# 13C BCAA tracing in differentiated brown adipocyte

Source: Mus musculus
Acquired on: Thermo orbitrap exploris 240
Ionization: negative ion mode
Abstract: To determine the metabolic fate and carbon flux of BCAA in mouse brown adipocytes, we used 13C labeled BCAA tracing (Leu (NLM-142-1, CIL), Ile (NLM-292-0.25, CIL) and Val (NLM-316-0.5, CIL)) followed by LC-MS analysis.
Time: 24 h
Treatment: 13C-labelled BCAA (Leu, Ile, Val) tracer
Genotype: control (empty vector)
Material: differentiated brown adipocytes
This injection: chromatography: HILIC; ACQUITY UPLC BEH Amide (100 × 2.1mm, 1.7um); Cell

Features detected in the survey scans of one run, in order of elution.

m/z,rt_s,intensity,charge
250.0334,147,8.0e4,-
114.9948,148,3.2e5,-
211.0282,148,2.6e5,-
178.9881,148,1.4e5,-
116.0354,148,8.4e4,-
268.0215,149,2.0e5,-
119.0171,149,1.5e5,-
97.0407,149,1.4e5,-
374.2213,149,7.9e4,-
225.0980,150,2.5e5,-
253.0931,150,2.4e5,-
181.0176,150,2.0e5,-
305.1357,150,8.3e4,-
113.9914,151,7.0e5,-
79.9573,151,2.9e5,-
135.0664,151,1.1e5,-
242.1763,152,1.9e5,-
219.0947,152,1.5e5,-
229.0486,152,1.0e5,-
169.0118,152,1.2e6,-
171.9864,152,9.1e5,-
231.0276,152,3.4e5,1
90.0185,153,3.5e5,-
401.2404,153,2.8e5,-
163.0400,154,2.2e5,-
340.0105,155,2.4e5,-
281.9845,155,2.0e5,-
161.9137,155,1.4e5,-
315.0836,155,1.2e5,-
232.9739,155,9.5e4,-
289.0332,156,7.2e5,1
198.0102,156,5.5e5,-
87.0028,156,2.8e5,-
231.9436,156,2.0e5,-
283.9519,156,1.7e5,-
426.2609,156,9.5e4,-
264.0127,157,4.2e5,1
87.0167,157,2.3e5,-
86.9999,157,2.1e5,-
399.0306,157,1.7e5,-
305.0071,157,1.6e5,-
275.0539,157,1.5e5,-
86.9977,157,1.5e5,-
270.0886,157,1.2e5,-
364.9632,157,1.1e5,-
316.9212,157,9.3e4,-
279.9867,157,8.4e4,-
348.9898,157,7.7e4,-
307.9421,158,2.9e5,-
417.0027,158,1.7e5,-
384.0980,158,1.3e5,-
432.9766,158,7.6e4,-
203.0743,158,5.5e5,-
203.0858,158,3.5e5,-
207.9535,158,3.3e5,-
238.9384,158,2.6e5,-
154.0371,158,1.2e5,-
402.2438,158,8.1e4,-
359.0775,158,7.8e4,-
114.9352,158,7.6e4,-
202.0724,159,8.7e5,-
202.0705,159,5.5e5,-
202.0883,159,3.2e5,1
199.0137,159,2.1e5,-
182.9966,159,1.9e5,-
132.0748,159,1.5e5,-
278.0519,159,1.4e5,-
193.0256,159,1.2e5,-
736.0064,159,1.2e5,-
293.0418,159,1.2e5,-
202.0978,159,1.1e5,-
335.0341,159,1.1e5,-
223.0461,159,9.9e4,-
202.9773,159,8.6e4,-
212.9807,160,6.6e5,1
314.9368,160,1.5e5,-
308.0084,160,1.4e5,-
332.9626,160,1.2e5,-
323.9160,160,1.0e5,-
273.1651,160,7.9e4,-
202.0863,161,8.8e5,1
87.0141,161,4.2e5,-
203.0866,161,3.8e5,-
138.9862,161,1.8e5,-
87.0185,161,1.6e5,-
300.9880,161,1.4e5,-
197.9424,161,1.3e5,-
241.0695,161,1.2e5,-
255.9683,161,1.0e5,-
339.1292,161,1.0e5,-
86.9881,161,9.6e4,-
250.0570,161,8.6e4,-
204.9466,161,8.3e4,-
217.0298,161,8.2e4,-
195.0875,162,9.5e5,1
116.9286,162,8.0e5,-
298.9627,162,8.0e5,-
179.9890,162,4.9e5,-
195.9454,162,4.7e5,-
247.0896,162,4.0e5,-
